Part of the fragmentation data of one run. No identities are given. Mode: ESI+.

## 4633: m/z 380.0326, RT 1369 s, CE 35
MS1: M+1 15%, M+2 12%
311.911 = 1.000

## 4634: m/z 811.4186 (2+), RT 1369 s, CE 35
666.213 = 0.125
680.207 = 0.527
680.939 = 0.164
722.791 = 0.096
723.419 = 0.070
736.770 = 1.000
737.476 = 0.390
788.502 = 0.261
794.073 = 0.108
1066.439 = 0.086
1164.572 = 0.078
1165.526 = 0.222
1166.557 = 0.070
1222.512 = 0.088

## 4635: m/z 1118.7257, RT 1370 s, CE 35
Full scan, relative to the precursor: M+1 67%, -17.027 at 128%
493.053 = 0.090
699.567 = 0.282
829.129 = 0.039
988.290 = 0.200
1015.483 = 0.139
1028.516 = 0.362
1074.861 = 0.134
1080.369 = 0.077
1085.669 = 0.337
1098.742 = 1.000
1100.599 = 0.114

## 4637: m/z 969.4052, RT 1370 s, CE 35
645.497 = 0.101
684.402 = 0.174
725.176 = 0.089
757.212 = 0.244
771.286 = 0.154
775.333 = 0.534
807.195 = 0.322
846.359 = 0.156
901.279 = 0.179
919.193 = 0.176
931.206 = 0.101
935.926 = 0.122
937.125 = 1.000
955.904 = 0.238

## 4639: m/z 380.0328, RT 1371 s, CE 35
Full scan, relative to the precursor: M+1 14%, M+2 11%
311.976 = 1.000

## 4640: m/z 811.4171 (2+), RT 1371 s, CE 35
666.192 = 0.073
680.255 = 0.369
680.991 = 0.129
723.022 = 0.149
736.930 = 1.000
737.891 = 0.042
788.457 = 0.173
793.249 = 0.051
793.997 = 0.080
1066.426 = 0.054
1164.494 = 0.041
1165.541 = 0.124
1166.538 = 0.042
1222.470 = 0.081

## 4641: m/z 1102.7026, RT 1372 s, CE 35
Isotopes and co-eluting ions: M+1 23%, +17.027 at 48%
339.388 = 0.057
485.370 = 0.209
486.365 = 0.176
607.286 = 0.071
608.352 = 0.075
647.379 = 0.145
648.219 = 0.264
665.239 = 0.642
666.326 = 1.000
834.483 = 0.078
892.390 = 0.163
989.561 = 0.075
1044.323 = 0.233
1084.484 = 0.430

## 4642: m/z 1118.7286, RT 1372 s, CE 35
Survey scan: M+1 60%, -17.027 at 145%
535.361 = 0.483
680.988 = 0.741
808.569 = 0.964
955.966 = 0.859
1086.581 = 0.529
1100.686 = 1.000

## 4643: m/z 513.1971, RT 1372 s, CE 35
213.104 = 0.115
229.122 = 0.295
247.081 = 1.000
264.954 = 0.470
331.303 = 0.108
351.380 = 0.120
430.965 = 0.103
476.981 = 0.447
481.184 = 0.103
485.418 = 0.101
494.594 = 0.189
495.314 = 0.390
497.496 = 0.135
504.029 = 0.119

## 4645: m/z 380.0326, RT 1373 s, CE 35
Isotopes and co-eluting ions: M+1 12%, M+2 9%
311.918 = 1.000

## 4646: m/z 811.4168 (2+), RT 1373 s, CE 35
666.214 = 0.126
680.242 = 0.510
680.981 = 0.164
722.813 = 0.119
728.100 = 0.081
736.786 = 1.000
737.544 = 0.385
788.541 = 0.221
793.291 = 0.058
794.153 = 0.084
1066.477 = 0.078
1164.573 = 0.078
1165.530 = 0.191
1222.518 = 0.088

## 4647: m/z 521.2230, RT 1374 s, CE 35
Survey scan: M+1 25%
240.996 = 0.294
425.233 = 0.542
439.363 = 0.828
448.351 = 0.520
477.275 = 0.465
487.229 = 0.344
490.471 = 0.461
494.974 = 0.868
502.683 = 0.444
503.301 = 1.000
505.338 = 0.588
506.373 = 0.288
509.156 = 0.536
511.744 = 0.681

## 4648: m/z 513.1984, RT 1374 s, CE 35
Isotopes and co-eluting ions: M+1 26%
213.202 = 0.066
229.254 = 0.162
247.099 = 1.000
264.989 = 0.464
373.117 = 0.054
407.000 = 0.094
413.205 = 0.058
422.944 = 0.073
459.717 = 0.059
467.414 = 0.061
476.696 = 0.234
494.100 = 0.113
495.017 = 0.308
497.140 = 0.132

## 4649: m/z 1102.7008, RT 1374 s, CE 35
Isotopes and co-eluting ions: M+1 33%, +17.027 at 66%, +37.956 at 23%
485.346 = 0.195
486.256 = 0.159
487.270 = 0.105
607.308 = 0.085
608.290 = 0.090
647.281 = 0.232
648.349 = 0.262
665.188 = 0.782
666.243 = 1.000
892.479 = 0.125
893.410 = 0.080
971.440 = 0.106
1044.543 = 0.216
1084.500 = 0.491

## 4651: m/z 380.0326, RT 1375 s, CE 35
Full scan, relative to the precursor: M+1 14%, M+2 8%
311.940 = 1.000

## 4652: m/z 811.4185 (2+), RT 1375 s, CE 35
666.377 = 0.131
680.305 = 0.352
681.021 = 0.087
722.954 = 0.099
727.935 = 0.030
736.925 = 1.000
737.970 = 0.038
788.495 = 0.169
793.734 = 0.086
1066.442 = 0.056
1164.681 = 0.091
1165.518 = 0.121
1166.463 = 0.050
1222.571 = 0.056

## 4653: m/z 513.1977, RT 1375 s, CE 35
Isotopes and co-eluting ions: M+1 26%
186.964 = 0.186
229.185 = 0.431
247.117 = 1.000
264.938 = 0.922
279.199 = 0.109
423.256 = 0.104
432.098 = 0.106
457.023 = 0.125
466.917 = 0.115
468.967 = 0.148
476.846 = 0.376
494.821 = 0.577
497.096 = 0.292
504.480 = 0.110

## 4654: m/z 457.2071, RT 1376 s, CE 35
149.140 = 0.042
151.145 = 0.118
191.192 = 0.045
193.223 = 0.016
209.145 = 1.000
395.026 = 0.019
403.024 = 0.034
421.076 = 0.090
439.077 = 0.195
440.541 = 0.010

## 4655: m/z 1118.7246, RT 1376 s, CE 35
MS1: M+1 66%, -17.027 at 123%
589.112 = 0.714
633.136 = 0.183
674.269 = 0.294
947.316 = 0.171
956.454 = 0.265
1030.433 = 1.000
1037.957 = 0.242

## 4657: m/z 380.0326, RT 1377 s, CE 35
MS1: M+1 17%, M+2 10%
311.959 = 1.000

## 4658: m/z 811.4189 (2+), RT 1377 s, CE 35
666.275 = 0.136
680.260 = 0.469
680.991 = 0.160
722.989 = 0.142
736.772 = 1.000
737.582 = 0.289
788.461 = 0.232
793.302 = 0.070
794.073 = 0.063
1066.449 = 0.072
1164.429 = 0.090
1165.497 = 0.210
1166.502 = 0.057
1222.531 = 0.075

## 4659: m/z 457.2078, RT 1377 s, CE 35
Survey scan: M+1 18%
149.107 = 0.056
165.169 = 0.089
191.181 = 0.025
193.166 = 0.034
209.130 = 1.000
395.171 = 0.016
421.141 = 0.059
439.051 = 0.071

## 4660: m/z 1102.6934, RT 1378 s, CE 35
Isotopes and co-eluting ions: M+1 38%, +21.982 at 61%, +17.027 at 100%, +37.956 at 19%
485.355 = 0.171
486.278 = 0.227
607.423 = 0.066
608.296 = 0.089
647.303 = 0.161
648.338 = 0.331
665.232 = 0.806
666.345 = 1.000
834.327 = 0.076
892.319 = 0.104
893.331 = 0.120
971.562 = 0.084
1044.421 = 0.242
1084.562 = 0.459

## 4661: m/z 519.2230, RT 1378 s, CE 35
169.183 = 0.191
271.166 = 0.740
313.162 = 0.186
379.139 = 0.217
429.396 = 0.158
457.119 = 0.160
458.377 = 0.904
459.411 = 0.554
475.022 = 0.450
483.178 = 0.288
484.267 = 0.158
500.575 = 0.678
501.190 = 1.000
502.833 = 0.197

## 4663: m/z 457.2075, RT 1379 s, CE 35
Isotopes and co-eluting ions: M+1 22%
149.143 = 0.038
151.121 = 0.124
165.201 = 0.093
191.203 = 0.034
193.158 = 0.040
209.261 = 1.000
421.030 = 0.052
438.983 = 0.067

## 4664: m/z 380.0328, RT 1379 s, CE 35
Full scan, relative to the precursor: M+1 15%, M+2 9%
311.950 = 1.000

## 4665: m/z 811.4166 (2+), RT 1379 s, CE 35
666.248 = 0.115
680.247 = 0.367
681.007 = 0.123
722.796 = 0.108
723.461 = 0.048
728.095 = 0.071
736.889 = 1.000
788.484 = 0.166
794.048 = 0.062
1066.481 = 0.065
1164.461 = 0.069
1165.500 = 0.159
1166.493 = 0.048
1222.478 = 0.059

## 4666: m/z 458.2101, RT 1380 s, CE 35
149.151 = 0.045
150.195 = 0.028
151.071 = 0.094
152.190 = 0.061
165.131 = 0.067
191.121 = 0.030
192.247 = 0.019
194.202 = 0.038
209.128 = 0.643
210.154 = 1.000
247.044 = 0.020
396.142 = 0.018
422.219 = 0.051
439.948 = 0.049

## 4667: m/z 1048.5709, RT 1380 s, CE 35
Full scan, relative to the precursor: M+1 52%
412.472 = 0.030
430.484 = 0.022
574.474 = 0.015
886.554 = 0.011
916.522 = 0.041
1030.510 = 1.000
1031.655 = 0.029

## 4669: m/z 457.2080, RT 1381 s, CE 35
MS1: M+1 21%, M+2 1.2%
149.104 = 0.040
151.165 = 0.109
165.216 = 0.083
209.153 = 1.000
395.119 = 0.014
421.115 = 0.048
439.134 = 0.035

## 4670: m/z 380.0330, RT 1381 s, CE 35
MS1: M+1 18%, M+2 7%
311.954 = 1.000

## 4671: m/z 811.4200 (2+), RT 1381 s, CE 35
666.335 = 0.109
679.817 = 0.103
680.481 = 0.498
722.814 = 0.149
736.793 = 1.000
737.449 = 0.336
788.264 = 0.164
788.909 = 0.063
793.621 = 0.087
1066.479 = 0.087
1164.576 = 0.092
1165.550 = 0.183
1166.530 = 0.072
1222.492 = 0.098

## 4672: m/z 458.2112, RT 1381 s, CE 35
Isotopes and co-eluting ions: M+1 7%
150.142 = 0.038
151.180 = 0.084
165.163 = 0.069
166.218 = 0.074
192.119 = 0.021
193.128 = 0.017
194.209 = 0.032
209.155 = 0.755
210.225 = 1.000
377.977 = 0.013
396.337 = 0.020
422.095 = 0.113
427.146 = 0.013
439.961 = 0.089

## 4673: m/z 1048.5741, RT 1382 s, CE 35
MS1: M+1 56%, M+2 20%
412.436 = 0.026
430.510 = 0.022
592.461 = 0.013
886.538 = 0.011
916.574 = 0.035
1030.536 = 1.000
1031.585 = 0.026

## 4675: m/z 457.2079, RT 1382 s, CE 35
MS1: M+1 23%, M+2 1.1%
149.192 = 0.033
151.122 = 0.128
165.213 = 0.090
191.237 = 0.023
209.174 = 1.000
377.251 = 0.011
421.173 = 0.042
439.014 = 0.044

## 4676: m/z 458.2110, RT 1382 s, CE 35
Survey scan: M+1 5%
149.095 = 0.030
150.072 = 0.028
152.196 = 0.098
165.170 = 0.120
194.211 = 0.031
209.173 = 0.845
210.231 = 1.000
367.892 = 0.013
396.163 = 0.015
404.203 = 0.018
422.231 = 0.089
440.200 = 0.048

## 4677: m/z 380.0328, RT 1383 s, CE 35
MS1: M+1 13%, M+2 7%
311.922 = 1.000

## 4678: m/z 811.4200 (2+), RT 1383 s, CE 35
666.448 = 0.140
680.238 = 0.481
681.057 = 0.131
722.800 = 0.164
728.048 = 0.066
736.790 = 1.000
737.464 = 0.358
788.478 = 0.234
794.009 = 0.106
1066.467 = 0.073
1164.485 = 0.077
1165.551 = 0.200
1166.536 = 0.056
1222.469 = 0.092

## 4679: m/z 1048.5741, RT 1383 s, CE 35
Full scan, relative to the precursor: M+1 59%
430.428 = 0.037
574.509 = 0.012
592.454 = 0.018
886.646 = 0.016
916.566 = 0.032
1030.481 = 1.000
1031.492 = 0.027

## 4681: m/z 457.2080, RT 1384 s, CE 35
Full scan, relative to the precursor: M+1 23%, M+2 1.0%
149.169 = 0.033
165.133 = 0.093
191.236 = 0.017
193.143 = 0.049
209.148 = 1.000
421.212 = 0.036
439.157 = 0.040

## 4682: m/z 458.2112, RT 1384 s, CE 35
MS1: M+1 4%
151.164 = 0.096
152.193 = 0.066
191.910 = 0.023
193.045 = 0.032
209.171 = 0.578
210.159 = 1.000
378.069 = 0.021
398.422 = 0.021
399.238 = 0.023
404.189 = 0.028
412.358 = 0.022
422.137 = 0.048
439.976 = 0.049
448.992 = 0.014

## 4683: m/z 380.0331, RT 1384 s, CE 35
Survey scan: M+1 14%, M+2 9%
311.980 = 1.000

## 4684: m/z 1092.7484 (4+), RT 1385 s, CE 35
1048.901 = 0.110
1053.170 = 0.133
1055.667 = 0.217
1057.438 = 0.280
1059.722 = 0.095
1060.326 = 0.176
1064.519 = 0.214
1369.228 = 0.076
1370.117 = 0.074
1375.328 = 0.165
1380.770 = 0.203
1381.437 = 0.219
1413.007 = 0.183
1418.995 = 1.000

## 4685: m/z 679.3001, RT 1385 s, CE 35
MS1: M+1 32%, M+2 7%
371.207 = 0.033
401.176 = 0.048
464.195 = 0.188
490.117 = 0.157
508.040 = 0.072
522.205 = 0.767
526.177 = 0.035
603.247 = 0.036
611.252 = 0.090
619.177 = 0.040
629.159 = 0.178
643.127 = 0.450
647.280 = 1.000
661.178 = 0.108

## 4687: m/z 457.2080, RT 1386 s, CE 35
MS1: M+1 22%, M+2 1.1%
191.168 = 0.023
193.183 = 0.032
209.147 = 1.000
395.103 = 0.018
421.099 = 0.043
439.204 = 0.021

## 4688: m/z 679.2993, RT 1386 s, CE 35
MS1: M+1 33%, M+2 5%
371.225 = 0.032
401.123 = 0.034
464.169 = 0.202
490.090 = 0.137
508.026 = 0.090
514.185 = 0.029
522.153 = 0.880
603.194 = 0.042
611.265 = 0.083
619.218 = 0.047
629.191 = 0.147
643.191 = 0.494
647.182 = 1.000
661.151 = 0.099

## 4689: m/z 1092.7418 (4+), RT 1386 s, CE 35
1032.123 = 0.132
1053.544 = 0.123
1056.066 = 0.186
1060.361 = 0.273
1064.583 = 0.195
1369.632 = 0.085
1375.858 = 0.139
1381.059 = 0.314
1381.728 = 0.355
1403.831 = 0.086
1407.386 = 0.135
1412.935 = 0.130
1413.627 = 0.194
1419.161 = 1.000

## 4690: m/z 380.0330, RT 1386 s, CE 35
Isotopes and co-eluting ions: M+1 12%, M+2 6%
311.973 = 1.000

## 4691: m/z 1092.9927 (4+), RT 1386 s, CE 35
1048.776 = 0.087
1055.637 = 0.140
1057.243 = 0.098
1059.995 = 0.333
1064.294 = 0.267
1312.576 = 0.102
1343.423 = 0.086
1370.078 = 0.078
1375.505 = 0.202
1381.110 = 0.544
1407.473 = 0.098
1409.640 = 0.077
1413.026 = 0.358
1418.853 = 1.000

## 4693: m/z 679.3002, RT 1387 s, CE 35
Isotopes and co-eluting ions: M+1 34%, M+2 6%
371.354 = 0.036
401.164 = 0.040
464.237 = 0.178
490.212 = 0.160
508.096 = 0.096
514.183 = 0.033
522.183 = 0.941
603.285 = 0.039
611.209 = 0.079
619.238 = 0.045
629.117 = 0.179
643.196 = 0.543
647.216 = 1.000
661.104 = 0.097

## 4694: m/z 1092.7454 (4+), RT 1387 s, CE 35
1031.766 = 0.114
1051.313 = 0.124
1052.958 = 0.147
1055.795 = 0.194
1057.750 = 0.161
1060.399 = 0.265
1064.536 = 0.396
1375.653 = 0.190
1381.178 = 0.458
1381.984 = 0.147
1409.432 = 0.108
1413.192 = 0.278
1418.974 = 1.000
1419.585 = 0.321

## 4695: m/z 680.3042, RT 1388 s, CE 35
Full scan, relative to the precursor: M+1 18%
464.148 = 0.053
465.195 = 0.143
490.171 = 0.037
491.257 = 0.127
509.115 = 0.086
522.321 = 0.241
523.228 = 0.745
604.142 = 0.044
612.183 = 0.091
620.317 = 0.035
630.211 = 0.151
644.167 = 0.553
648.155 = 1.000
662.085 = 0.116

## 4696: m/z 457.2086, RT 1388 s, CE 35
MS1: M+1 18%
151.190 = 0.083
191.128 = 0.049
209.215 = 1.000
374.836 = 0.011
414.785 = 0.010
421.218 = 0.036
439.029 = 0.031
440.158 = 0.011

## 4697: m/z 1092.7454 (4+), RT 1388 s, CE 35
1031.478 = 0.080
1035.877 = 0.098
1051.075 = 0.112
1052.988 = 0.127
1057.248 = 0.114
1059.852 = 0.155
1064.331 = 0.168
1337.006 = 0.078
1371.621 = 0.084
1374.955 = 0.143
1380.940 = 0.296
1406.927 = 0.109
1412.752 = 0.155
1418.526 = 1.000

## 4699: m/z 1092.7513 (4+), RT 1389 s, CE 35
1048.730 = 0.057
1055.448 = 0.067
1056.049 = 0.129
1057.246 = 0.107
1060.005 = 0.171
1064.487 = 0.210
1328.909 = 0.056
1363.873 = 0.084
1364.906 = 0.069
1375.567 = 0.256
1381.407 = 0.394
1412.636 = 0.058
1413.272 = 0.119
1419.002 = 1.000

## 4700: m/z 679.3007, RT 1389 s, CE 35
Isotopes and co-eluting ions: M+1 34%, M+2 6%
371.194 = 0.042
401.237 = 0.050
464.222 = 0.189
490.192 = 0.176
508.074 = 0.077
522.139 = 1.000
587.254 = 0.031
603.230 = 0.042
611.158 = 0.084
619.217 = 0.045
629.195 = 0.188
643.123 = 0.568
647.249 = 0.973
661.124 = 0.117

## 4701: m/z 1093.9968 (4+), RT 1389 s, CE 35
1049.268 = 0.113
1056.433 = 0.133
1057.878 = 0.110
1060.647 = 0.243
1065.130 = 0.229
1376.033 = 0.178
1381.712 = 0.259
1382.332 = 0.098
1404.506 = 0.086
1407.924 = 0.091
1413.503 = 0.193
1414.214 = 0.090
1419.543 = 1.000
1420.408 = 0.090

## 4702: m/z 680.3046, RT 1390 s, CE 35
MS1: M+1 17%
464.359 = 0.056
465.293 = 0.114
490.208 = 0.042
491.264 = 0.109
509.184 = 0.057
522.087 = 0.207
523.130 = 0.814
604.318 = 0.045
612.220 = 0.088
620.189 = 0.049
630.358 = 0.172
644.264 = 0.512
648.143 = 1.000
662.126 = 0.106

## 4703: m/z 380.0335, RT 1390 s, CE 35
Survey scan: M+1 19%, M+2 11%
311.010 = 0.027
311.953 = 1.000
359.358 = 0.013

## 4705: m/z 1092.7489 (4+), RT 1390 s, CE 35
1027.512 = 0.086
1048.765 = 0.124
1055.830 = 0.142
1057.482 = 0.208
1060.126 = 0.375
1064.436 = 0.320
1337.986 = 0.099
1375.158 = 0.193
1380.912 = 0.175
1381.526 = 0.255
1412.594 = 0.100
1413.321 = 0.199
1418.388 = 0.150
1418.994 = 1.000

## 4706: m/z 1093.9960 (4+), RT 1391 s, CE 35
1053.554 = 0.261
1056.064 = 0.255
1057.879 = 0.384
1060.547 = 0.556
1064.838 = 0.393
1344.044 = 0.127
1365.073 = 0.151
1376.219 = 0.400
1381.356 = 0.415
1382.053 = 0.498
1413.536 = 0.379
1414.153 = 0.126
1419.186 = 0.958
1419.796 = 1.000

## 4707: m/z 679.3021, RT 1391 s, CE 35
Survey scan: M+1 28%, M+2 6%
371.224 = 0.037
401.059 = 0.047
464.167 = 0.191
490.106 = 0.164
508.125 = 0.095
522.176 = 0.945
526.048 = 0.031
603.221 = 0.059
611.110 = 0.081
619.247 = 0.056
629.199 = 0.156
643.273 = 0.554
647.152 = 1.000
661.123 = 0.130

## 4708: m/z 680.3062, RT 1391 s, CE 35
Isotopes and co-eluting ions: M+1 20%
464.267 = 0.069
465.197 = 0.173
491.157 = 0.138
509.112 = 0.048
522.294 = 0.225
523.224 = 0.691
588.206 = 0.042
604.217 = 0.040
612.258 = 0.088
620.174 = 0.056
630.118 = 0.183
644.129 = 0.523
648.190 = 1.000
662.152 = 0.110

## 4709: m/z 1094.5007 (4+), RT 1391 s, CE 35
1032.551 = 0.118
1036.682 = 0.068
1053.987 = 0.147
1056.353 = 0.173
1058.145 = 0.159
1060.716 = 0.196
1061.327 = 0.116
1065.152 = 0.195
1365.491 = 0.065
1376.419 = 0.160
1381.943 = 0.300
1382.678 = 0.121
1414.007 = 0.190
1419.992 = 1.000

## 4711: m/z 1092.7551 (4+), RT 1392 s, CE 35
1027.534 = 0.192
1031.774 = 0.172
1036.258 = 0.169
1051.129 = 0.175
1055.580 = 0.240
1057.416 = 0.337
1060.064 = 0.324
1064.602 = 0.472
1375.722 = 0.175
1381.302 = 0.664
1409.633 = 0.142
1413.067 = 0.722
1418.553 = 0.761
1419.181 = 1.000

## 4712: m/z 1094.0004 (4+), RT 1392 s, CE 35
1053.497 = 0.200
1060.382 = 0.406
1061.045 = 0.092
1065.101 = 0.186
1338.079 = 0.095
1364.939 = 0.105
1369.861 = 0.129
1375.686 = 0.094
1376.405 = 0.159
1381.806 = 0.343
1382.542 = 0.097
1413.683 = 0.305
1419.387 = 1.000
1420.104 = 0.419

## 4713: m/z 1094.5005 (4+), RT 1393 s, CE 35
1053.834 = 0.148
1056.341 = 0.214
1058.041 = 0.198
1060.601 = 0.280
1061.346 = 0.112
1065.102 = 0.358
1370.551 = 0.104
1376.582 = 0.102
1381.646 = 0.189
1382.283 = 0.274
1408.229 = 0.134
1413.841 = 0.152
1419.417 = 0.394
1420.081 = 1.000

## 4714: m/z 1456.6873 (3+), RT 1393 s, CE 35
1357.367 = 0.104
1369.130 = 0.120
1374.831 = 0.072
1375.461 = 0.080
1380.849 = 0.223
1395.232 = 0.082
1401.251 = 0.088
1403.898 = 0.139
1406.861 = 0.226
1408.042 = 0.070
1409.302 = 0.202
1412.420 = 0.270
1413.218 = 0.226
1418.606 = 1.000

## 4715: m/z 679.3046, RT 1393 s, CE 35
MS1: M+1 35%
371.280 = 0.040
464.238 = 0.187
490.250 = 0.183
508.153 = 0.079
522.182 = 0.942
526.194 = 0.034
587.183 = 0.036
603.238 = 0.049
611.307 = 0.095
619.151 = 0.068
629.165 = 0.186
643.210 = 0.566
647.239 = 1.000
661.158 = 0.115

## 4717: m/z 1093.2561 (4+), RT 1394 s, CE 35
1019.076 = 0.081
1031.531 = 0.085
1046.474 = 0.081
1053.246 = 0.158
1055.565 = 0.080
1057.695 = 0.120
1060.161 = 0.298
1064.509 = 0.355
1347.133 = 0.089
1375.291 = 0.192
1381.196 = 0.453
1412.969 = 0.365
1418.433 = 0.323
1419.035 = 1.000

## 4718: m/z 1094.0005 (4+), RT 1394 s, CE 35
1053.611 = 0.165
1056.079 = 0.260
1057.407 = 0.251
1058.168 = 0.271
1060.462 = 0.550
1064.865 = 0.325
1065.681 = 0.124
1375.724 = 0.332
1376.414 = 0.240
1381.798 = 0.808
1408.061 = 0.124
1413.537 = 0.359
1419.245 = 1.000
1419.876 = 0.870

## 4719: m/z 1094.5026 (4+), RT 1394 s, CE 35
1032.435 = 0.190
1052.263 = 0.202
1053.562 = 0.152
1058.119 = 0.336
1060.259 = 0.195
1060.964 = 0.633
1065.062 = 0.611
1376.151 = 0.296
1381.711 = 0.154
1382.466 = 0.455
1413.974 = 0.243
1414.898 = 0.138
1419.511 = 0.661
1420.223 = 1.000

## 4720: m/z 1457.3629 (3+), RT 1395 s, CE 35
1366.116 = 0.068
1369.294 = 0.123
1375.418 = 0.167
1380.705 = 0.122
1381.521 = 0.127
1398.351 = 0.085
1400.589 = 0.078
1403.453 = 0.222
1406.724 = 0.181
1407.344 = 0.097
1409.437 = 0.193
1412.580 = 0.513
1413.291 = 0.147
1418.626 = 1.000

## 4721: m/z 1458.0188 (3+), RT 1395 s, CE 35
1343.650 = 0.104
1352.067 = 0.091
1369.856 = 0.138
1375.418 = 0.194
1381.494 = 0.426
1392.203 = 0.135
1398.383 = 0.221
1404.104 = 0.249
1407.353 = 0.358
1408.349 = 0.125
1409.727 = 0.177
1413.358 = 0.783
1418.805 = 0.760
1419.414 = 1.000

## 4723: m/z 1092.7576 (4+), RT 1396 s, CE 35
1032.123 = 0.108
1053.041 = 0.161
1055.523 = 0.210
1057.506 = 0.158
1059.719 = 0.151
1060.344 = 0.216
1064.357 = 0.262
1347.211 = 0.087
1375.525 = 0.152
1381.291 = 0.404
1412.888 = 0.242
1413.596 = 0.088
1418.410 = 0.276
1419.044 = 1.000

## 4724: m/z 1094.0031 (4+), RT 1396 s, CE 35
1036.571 = 0.070
1053.747 = 0.116
1056.218 = 0.104
1057.952 = 0.129
1060.667 = 0.172
1065.065 = 0.249
1370.011 = 0.066
1376.040 = 0.239
1381.703 = 0.323
1407.858 = 0.104
1410.223 = 0.077
1413.324 = 0.131
1414.010 = 0.107
1419.511 = 1.000

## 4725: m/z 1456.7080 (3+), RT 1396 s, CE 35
1337.205 = 0.081
1363.501 = 0.160
1365.929 = 0.112
1369.077 = 0.107
1375.205 = 0.149
1381.065 = 0.125
1397.750 = 0.232
1403.335 = 0.262
1406.863 = 0.313
1409.329 = 0.192
1412.542 = 0.516
1413.256 = 0.229
1418.283 = 0.666
1419.048 = 1.000

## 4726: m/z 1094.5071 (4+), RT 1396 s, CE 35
1032.480 = 0.141
1053.550 = 0.153
1058.002 = 0.311
1060.734 = 0.317
1065.143 = 0.377
1344.598 = 0.126
1373.002 = 0.096
1375.806 = 0.145
1376.577 = 0.106
1381.706 = 0.313
1382.414 = 0.384
1414.068 = 0.385
1419.690 = 1.000
1420.403 = 0.347

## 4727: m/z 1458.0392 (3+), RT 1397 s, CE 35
1338.310 = 0.103
1347.523 = 0.075
1369.696 = 0.161
1381.197 = 0.115
1398.397 = 0.134
1401.472 = 0.080
1403.831 = 0.070
1404.543 = 0.116
1407.216 = 0.122
1409.612 = 0.174
1412.801 = 0.171
1413.484 = 0.286
1418.996 = 1.000
1419.663 = 0.259

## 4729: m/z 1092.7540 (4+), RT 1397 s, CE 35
1031.873 = 0.065
1048.793 = 0.112
1053.278 = 0.069
1055.684 = 0.125
1057.575 = 0.157
1059.963 = 0.252
1064.519 = 0.193
1363.925 = 0.073
1369.756 = 0.093
1375.499 = 0.130
1381.232 = 0.398
1412.870 = 0.179
1413.551 = 0.101
1418.947 = 1.000

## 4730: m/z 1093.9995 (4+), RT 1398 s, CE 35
1044.806 = 0.135
1051.849 = 0.155
1056.241 = 0.253
1060.521 = 0.337
1061.152 = 0.108
1064.845 = 0.504
1365.036 = 0.101
1376.301 = 0.131
1381.703 = 0.635
1404.711 = 0.081
1413.375 = 0.191
1414.192 = 0.141
1419.113 = 0.448
1419.861 = 1.000

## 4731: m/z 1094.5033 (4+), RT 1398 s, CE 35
1052.265 = 0.089
1053.942 = 0.118
1056.669 = 0.146
1058.089 = 0.240
1060.807 = 0.294
1065.213 = 0.310
1370.208 = 0.082
1376.534 = 0.208
1382.196 = 0.540
1410.558 = 0.116
1414.035 = 0.231
1414.840 = 0.082
1419.375 = 0.085
1420.057 = 1.000

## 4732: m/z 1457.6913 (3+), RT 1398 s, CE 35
1352.110 = 0.095
1369.636 = 0.112
1371.966 = 0.072
1375.001 = 0.123
1375.662 = 0.127
1380.857 = 0.173
1381.561 = 0.097
1397.841 = 0.082
1403.989 = 0.147
1407.117 = 0.133
1409.298 = 0.151
1412.683 = 0.161
1413.312 = 0.219
1418.868 = 1.000

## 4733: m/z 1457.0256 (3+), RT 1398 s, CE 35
1357.791 = 0.079
1365.375 = 0.054
1368.769 = 0.055
1369.554 = 0.084
1375.159 = 0.105
1380.883 = 0.101
1400.929 = 0.075
1403.292 = 0.066
1406.496 = 0.182
1407.280 = 0.081
1409.206 = 0.152
1412.236 = 0.136
1412.878 = 0.378
1418.583 = 1.000

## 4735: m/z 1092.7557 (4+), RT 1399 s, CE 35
1024.979 = 0.059
1031.718 = 0.066
1036.132 = 0.064
1053.148 = 0.080
1055.505 = 0.104
1057.513 = 0.173
1060.093 = 0.232
1064.595 = 0.246
1343.839 = 0.059
1375.503 = 0.195
1381.277 = 0.314
1407.328 = 0.066
1413.112 = 0.188
1419.070 = 1.000

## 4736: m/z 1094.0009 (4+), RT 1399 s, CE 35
1021.374 = 0.067
1053.864 = 0.131
1056.218 = 0.205
1060.473 = 0.293
1064.948 = 0.196
1347.994 = 0.077
1370.113 = 0.060
1376.124 = 0.076
1381.886 = 0.341
1386.186 = 0.061
1407.739 = 0.071
1413.475 = 0.120
1419.502 = 1.000
1420.429 = 0.092

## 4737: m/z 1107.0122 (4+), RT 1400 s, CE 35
1046.113 = 0.145
1067.476 = 0.116
1069.933 = 0.259
1071.922 = 0.126
1074.374 = 0.524
1078.376 = 0.182
1079.005 = 0.304
1357.335 = 0.090
1394.776 = 0.098
1400.003 = 0.308
1400.731 = 0.236
1432.497 = 0.165
1437.427 = 0.256
1438.089 = 1.000

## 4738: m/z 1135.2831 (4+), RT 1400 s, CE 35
1069.702 = 0.156
1074.369 = 0.236
1095.875 = 0.140
1098.149 = 0.204
1099.949 = 0.170
1102.548 = 0.472
1103.236 = 0.224
1107.482 = 0.202
1426.307 = 0.186
1432.303 = 0.259
1437.688 = 0.581
1438.411 = 0.279
1469.680 = 0.304
1475.668 = 1.000

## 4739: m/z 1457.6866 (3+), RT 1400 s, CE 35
1312.750 = 0.126
1343.621 = 0.137
1369.132 = 0.209
1374.942 = 0.204
1375.768 = 0.208
1381.065 = 0.394
1398.154 = 0.282
1403.899 = 0.301
1406.857 = 0.214
1407.733 = 0.205
1412.819 = 0.707
1413.674 = 0.223
1418.478 = 0.753
1419.189 = 1.000

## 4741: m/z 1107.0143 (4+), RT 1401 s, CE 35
1064.889 = 0.065
1065.692 = 0.098
1067.388 = 0.095
1069.917 = 0.255
1071.694 = 0.080
1074.402 = 0.320
1078.734 = 0.253
1380.946 = 0.098
1383.517 = 0.064
1385.509 = 0.070
1394.302 = 0.137
1400.246 = 0.590
1432.098 = 0.136
1437.913 = 1.000

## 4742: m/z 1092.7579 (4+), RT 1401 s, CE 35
1031.961 = 0.099
1049.123 = 0.064
1053.077 = 0.132
1055.484 = 0.117
1057.437 = 0.166
1060.170 = 0.313
1064.482 = 0.289
1337.850 = 0.077
1369.644 = 0.080
1375.573 = 0.271
1381.255 = 0.377
1403.984 = 0.069
1413.000 = 0.268
1418.972 = 1.000

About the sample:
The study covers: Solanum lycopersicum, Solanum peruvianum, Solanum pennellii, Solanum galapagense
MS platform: LTQ-FT (Thermo Fisher Scientific)
Sample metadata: cultivar: Furikoma; tissue: fruit; organism: Solanum lycopersicum
Title: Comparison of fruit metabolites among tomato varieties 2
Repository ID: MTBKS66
